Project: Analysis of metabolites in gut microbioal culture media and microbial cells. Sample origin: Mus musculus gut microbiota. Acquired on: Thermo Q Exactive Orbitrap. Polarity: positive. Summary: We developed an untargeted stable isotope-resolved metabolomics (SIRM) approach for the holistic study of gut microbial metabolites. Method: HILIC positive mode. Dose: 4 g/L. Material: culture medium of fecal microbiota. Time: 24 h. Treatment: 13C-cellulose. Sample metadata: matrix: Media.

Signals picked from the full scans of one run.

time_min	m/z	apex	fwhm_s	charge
2.20	269.1743	9.2e5	11	-
2.20	462.3677	9.2e5	21	-
2.20	417.3356	9.1e5	9	-
2.20	528.4979	9.1e5	14	-
2.20	302.1609	8.9e5	9	-
2.20	394.3654	8.5e5	11	-
2.20	344.2733	7.4e5	13	-
2.20	224.0625	7.3e5	7	-
2.20	363.2867	7.2e5	7	-
2.20	239.1634	7.1e5	6	-
2.20	392.3497	6.9e5	11	-
2.22	267.1223	4.9e6	9	1
2.22	446.3741	4.1e6	11	1
2.22	121.0650	3.0e6	9	-
2.22	310.1180	3.0e6	7	-
2.22	309.2267	2.4e6	6	-
2.22	279.1589	2.2e6	14	-
2.22	289.2956	2.1e6	9	-
2.22	152.0705	2.0e6	13	-
2.22	431.3510	2.0e6	16	-
2.22	123.1169	1.7e6	20	-
2.22	195.1378	1.7e6	19	-
2.22	415.2107	1.7e6	11	-
2.22	439.2907	1.6e6	7	-
2.22	119.0494	1.6e6	11	-
2.22	200.1279	1.6e6	9	-
2.22	191.1792	1.6e6	9	-
2.22	247.2265	1.5e6	9	-
2.22	122.0965	1.4e6	6	-
2.22	118.0653	1.3e6	23	-
2.22	181.1221	1.2e6	10	-
2.22	259.1109	1.2e6	7	-
2.22	326.2531	1.1e6	6	-
2.22	155.0702	1.1e6	17	-
2.22	415.3559	1.1e6	16	-
2.22	275.2003	1.1e6	19	-
2.22	291.1951	1.0e6	21	-
2.22	151.1117	9.8e5	14	-
2.22	189.1273	9.8e5	7	-
2.22	319.2263	9.5e5	21	-
